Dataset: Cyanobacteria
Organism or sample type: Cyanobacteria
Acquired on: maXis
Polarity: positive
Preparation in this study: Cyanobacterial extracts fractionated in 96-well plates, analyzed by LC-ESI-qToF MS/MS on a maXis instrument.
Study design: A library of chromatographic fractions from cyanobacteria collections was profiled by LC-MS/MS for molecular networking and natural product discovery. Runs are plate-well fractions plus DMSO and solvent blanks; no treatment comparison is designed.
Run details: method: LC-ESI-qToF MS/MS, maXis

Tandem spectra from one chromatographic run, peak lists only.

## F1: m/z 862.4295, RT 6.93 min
315.159, 17
353.209, 7
381.205, 6
409.197, 6
412.245, 9
473.167, 9
478.204, 8
810.459, 6
859.529, 12
862.422, 100

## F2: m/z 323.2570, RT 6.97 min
137.099, 8
141.080, 8
203.093, 9
221.149, 12
287.233, 8
309.922, 10
315.157, 8
321.179, 19
321.240, 28
323.256, 100

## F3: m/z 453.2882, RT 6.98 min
142.089, 6
167.109, 6
197.137, 6
221.189, 100
222.195, 11
319.226, 19
399.735, 7
419.238, 7
450.299, 6
453.285, 29

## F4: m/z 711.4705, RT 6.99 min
303.200, 13
369.204, 6
385.226, 5
593.361, 13
594.360, 8
679.433, 40
680.450, 11
681.434, 6
709.408, 8
711.464, 100

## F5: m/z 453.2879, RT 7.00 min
109.063, 14
193.187, 9
221.189, 100
222.192, 28
277.211, 12
319.226, 16
359.090, 10
360.211, 12
407.211, 9
453.283, 49

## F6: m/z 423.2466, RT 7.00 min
167.072, 9
289.182, 8
320.219, 11
323.216, 12
338.173, 9
372.695, 16
376.244, 17
383.218, 18
421.292, 8
423.242, 100

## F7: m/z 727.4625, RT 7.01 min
168.137, 8
218.109, 10
274.142, 13
302.151, 8
401.242, 9
501.295, 51
502.297, 13
614.374, 20
615.378, 12
727.459, 100

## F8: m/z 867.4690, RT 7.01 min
135.044, 8
216.112, 7
244.107, 10
369.202, 14
412.251, 10
478.193, 11
493.275, 8
497.287, 16
498.291, 15
867.459, 100

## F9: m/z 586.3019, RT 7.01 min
91.055, 9
139.042, 10
205.124, 13
222.116, 10
245.110, 12
257.106, 9
335.166, 9
359.178, 16
570.355, 10
586.297, 100

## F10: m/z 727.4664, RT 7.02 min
274.143, 10
401.238, 7
405.236, 5
501.291, 42
502.299, 14
503.305, 5
614.376, 25
615.379, 10
725.424, 6
727.459, 100

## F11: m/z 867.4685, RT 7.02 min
168.085, 5
369.207, 8
412.244, 9
428.242, 6
444.262, 6
478.204, 9
479.227, 9
497.292, 7
498.298, 5
867.460, 100

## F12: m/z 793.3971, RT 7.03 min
243.098, 16
337.198, 17
382.206, 16
409.219, 17
422.223, 17
423.232, 23
426.292, 18
435.235, 16
791.394, 19
793.389, 100

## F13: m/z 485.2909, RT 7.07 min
147.115, 7
205.054, 6
270.143, 7
342.158, 7
369.202, 100
370.204, 27
379.241, 7
483.275, 8
483.331, 15
485.286, 24

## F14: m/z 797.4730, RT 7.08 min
259.123, 12
369.203, 15
385.242, 13
435.210, 17
490.181, 11
762.440, 17
793.438, 12
794.429, 17
795.537, 14
797.466, 100

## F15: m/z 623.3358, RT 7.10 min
159.078, 8
166.998, 9
238.149, 8
260.207, 9
298.183, 8
406.207, 8
431.175, 24
553.160, 13
621.360, 12
623.330, 100

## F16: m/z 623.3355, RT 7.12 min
298.171, 3
323.265, 3
363.123, 3
364.138, 4
431.180, 6
607.310, 3
620.351, 3
621.376, 3
621.392, 4
623.331, 100

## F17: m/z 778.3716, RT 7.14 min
224.105, 11
248.162, 12
379.173, 21
407.209, 13
413.212, 11
473.163, 16
774.378, 9
775.446, 18
776.413, 14
778.366, 100

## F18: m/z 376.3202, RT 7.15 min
151.041, 7
157.096, 7
211.150, 9
308.886, 7
325.667, 6
333.184, 7
349.687, 7
373.709, 6
374.216, 8
376.318, 100

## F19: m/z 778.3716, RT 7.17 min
262.179, 4
394.149, 4
407.209, 4
409.202, 4
473.168, 6
474.172, 4
775.402, 6
775.416, 6
776.415, 4
778.365, 100

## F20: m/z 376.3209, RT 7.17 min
137.018, 5
197.138, 5
208.118, 5
215.171, 5
271.240, 6
311.251, 16
326.174, 5
335.167, 7
374.226, 6
376.318, 100

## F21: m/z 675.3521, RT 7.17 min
151.093, 11
290.173, 12
291.185, 16
304.189, 12
305.190, 9
369.145, 11
370.144, 15
390.215, 9
394.144, 10
675.348, 100

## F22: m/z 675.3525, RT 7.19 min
190.121, 9
233.099, 7
262.139, 7
291.180, 19
304.189, 13
338.175, 8
370.146, 10
376.326, 7
390.216, 12
675.349, 100

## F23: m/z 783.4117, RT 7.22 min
183.121, 4
243.104, 4
263.160, 4
394.151, 8
412.245, 15
413.250, 7
478.204, 5
479.197, 10
479.208, 5
783.404, 100

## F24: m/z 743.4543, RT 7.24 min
273.145, 17
339.194, 4
365.210, 7
366.209, 5
370.212, 14
381.202, 15
382.207, 8
396.227, 57
397.229, 18
743.451, 100

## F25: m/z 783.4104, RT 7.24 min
243.104, 6
295.169, 6
394.148, 5
412.245, 11
445.222, 5
477.197, 5
478.210, 5
479.209, 6
781.440, 5
783.405, 100

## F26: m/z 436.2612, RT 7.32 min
154.109, 6
156.139, 6
169.074, 6
209.118, 7
271.241, 10
376.254, 7
388.180, 6
389.185, 9
394.670, 6
436.257, 100

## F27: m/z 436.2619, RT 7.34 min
168.073, 10
206.190, 9
319.195, 10
319.258, 8
337.204, 8
352.196, 11
388.691, 8
389.195, 10
433.204, 11
436.257, 100

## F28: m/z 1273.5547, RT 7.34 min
226.952, 10
282.085, 9
549.246, 9
567.242, 10
692.670, 8
729.375, 8
1029.889, 8
1080.735, 8
1195.334, 8
1273.545, 100

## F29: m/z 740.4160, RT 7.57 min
270.197, 14
273.145, 21
372.213, 16
374.300, 18
381.204, 34
382.207, 14
396.228, 100
397.227, 19
438.172, 23
740.412, 33

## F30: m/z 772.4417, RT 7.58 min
274.180, 9
303.207, 5
304.133, 5
401.275, 18
419.236, 5
467.233, 6
674.359, 9
675.358, 5
740.403, 5
772.434, 100

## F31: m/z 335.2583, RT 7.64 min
167.108, 3
183.209, 3
191.140, 4
296.124, 3
301.221, 4
306.176, 3
319.299, 3
333.143, 4
333.280, 4
335.255, 100

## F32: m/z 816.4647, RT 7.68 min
190.061, 44
244.102, 57
299.161, 33
426.209, 49
444.221, 55
478.211, 100
479.198, 50
480.207, 33
813.437, 45
816.465, 63

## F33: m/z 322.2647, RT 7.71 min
119.088, 4
131.001, 12
141.980, 5
171.121, 16
180.124, 17
189.133, 9
267.203, 6
279.227, 4
285.206, 8
322.263, 100

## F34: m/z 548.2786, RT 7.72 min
297.121, 8
322.271, 8
449.259, 11
450.239, 10
490.723, 8
503.802, 9
529.225, 13
533.260, 13
546.368, 8
548.276, 100

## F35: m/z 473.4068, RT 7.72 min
171.120, 19
180.125, 12
208.138, 13
243.144, 7
322.262, 100
322.764, 44
323.267, 22
341.236, 9
342.780, 15
473.402, 13

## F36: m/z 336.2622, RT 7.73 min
103.022, 6
112.031, 5
130.994, 10
205.197, 6
217.144, 24
219.136, 6
285.209, 9
315.288, 6
319.264, 8
336.260, 100

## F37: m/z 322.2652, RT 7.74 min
171.121, 8
180.124, 17
267.202, 7
276.173, 7
280.193, 7
285.211, 11
292.839, 7
295.121, 7
303.286, 19
322.263, 100

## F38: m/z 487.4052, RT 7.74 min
171.124, 22
180.128, 39
217.141, 30
322.261, 83
322.763, 78
336.260, 100
336.761, 54
339.247, 23
342.779, 19
485.283, 18

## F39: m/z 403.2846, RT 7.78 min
193.077, 6
226.103, 11
325.275, 8
337.270, 13
360.250, 7
388.730, 6
400.245, 8
401.121, 6
401.330, 8
403.282, 100

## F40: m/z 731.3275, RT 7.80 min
164.108, 11
187.073, 10
274.188, 10
328.187, 45
329.196, 11
360.161, 12
362.177, 14
394.146, 23
426.120, 11
731.321, 100

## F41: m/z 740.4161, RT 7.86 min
242.150, 4
355.233, 3
369.249, 13
381.202, 4
396.228, 4
411.270, 3
434.207, 3
435.210, 10
436.213, 4
740.410, 100

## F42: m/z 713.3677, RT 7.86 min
164.105, 9
229.129, 6
328.188, 9
338.180, 6
375.184, 8
408.161, 11
409.162, 9
413.272, 7
621.335, 9
713.363, 100

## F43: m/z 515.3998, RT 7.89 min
223.047, 9
231.141, 10
295.193, 12
313.203, 12
350.257, 100
350.760, 29
351.258, 11
370.768, 9
387.241, 10
515.393, 25

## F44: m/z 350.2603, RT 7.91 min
112.030, 5
131.001, 8
231.143, 6
239.237, 12
295.192, 15
313.201, 9
313.274, 15
331.285, 5
332.286, 5
350.256, 100

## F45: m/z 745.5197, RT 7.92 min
295.193, 100
296.198, 33
313.201, 74
331.216, 20
369.227, 22
415.236, 59
416.240, 28
699.502, 55
741.404, 33
742.404, 40

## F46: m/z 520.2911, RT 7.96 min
112.991, 8
149.096, 7
210.072, 22
235.090, 7
284.114, 7
315.204, 7
359.189, 7
475.319, 7
483.655, 7
520.290, 100

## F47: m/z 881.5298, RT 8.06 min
158.972, 8
315.214, 8
338.193, 7
407.272, 8
441.307, 7
525.340, 10
532.306, 9
725.332, 8
741.399, 8
881.523, 100

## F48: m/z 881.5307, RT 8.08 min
277.282, 8
313.217, 7
376.320, 10
390.199, 10
434.269, 7
447.933, 8
455.248, 7
469.262, 9
696.400, 10
881.522, 100

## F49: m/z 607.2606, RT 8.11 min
474.204, 4
515.227, 4
535.229, 4
547.236, 10
549.255, 5
604.391, 7
604.483, 5
605.373, 8
605.419, 5
607.255, 100

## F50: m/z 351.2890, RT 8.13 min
121.110, 9
125.098, 11
162.081, 12
207.172, 10
254.073, 12
293.138, 10
318.782, 10
337.308, 16
349.185, 32
351.286, 100

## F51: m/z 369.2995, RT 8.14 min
109.101, 5
139.052, 5
301.100, 6
324.293, 7
327.229, 30
328.231, 13
351.276, 5
367.203, 5
367.310, 5
369.296, 100

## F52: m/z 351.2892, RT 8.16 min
142.165, 3
159.040, 3
186.088, 4
221.153, 3
305.304, 3
318.292, 3
348.278, 3
349.182, 13
349.212, 8
351.286, 100

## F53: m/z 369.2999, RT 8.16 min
109.099, 3
142.989, 3
145.065, 3
193.060, 3
302.701, 3
326.263, 3
327.227, 16
328.230, 9
330.732, 3
369.297, 100

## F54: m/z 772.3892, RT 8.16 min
228.135, 12
355.228, 16
369.247, 35
370.252, 20
383.210, 16
401.221, 28
413.259, 19
435.207, 27
770.429, 11
772.380, 100

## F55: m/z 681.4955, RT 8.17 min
277.170, 4
325.210, 10
327.227, 6
351.289, 19
352.293, 8
379.280, 12
651.484, 15
652.486, 5
678.443, 10
681.491, 100

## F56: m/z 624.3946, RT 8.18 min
451.213, 11
491.203, 12
493.256, 12
538.253, 17
547.235, 28
548.235, 13
565.241, 17
565.408, 32
566.412, 18
624.389, 100

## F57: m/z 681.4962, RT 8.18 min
149.102, 7
205.080, 7
303.103, 8
325.208, 17
329.275, 7
351.285, 40
352.288, 16
379.282, 14
651.493, 9
681.488, 100

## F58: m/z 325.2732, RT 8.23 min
119.014, 5
127.120, 5
148.087, 5
159.126, 5
163.046, 4
242.072, 4
275.254, 5
286.306, 6
323.279, 4
325.271, 100

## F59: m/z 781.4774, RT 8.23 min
193.088, 6
243.222, 6
351.293, 7
370.974, 6
435.211, 25
437.206, 7
489.234, 6
779.523, 10
779.630, 7
781.474, 100

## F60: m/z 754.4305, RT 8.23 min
226.947, 8
243.150, 8
315.136, 7
369.249, 19
370.258, 9
426.297, 8
435.213, 10
751.449, 10
752.432, 7
754.425, 100
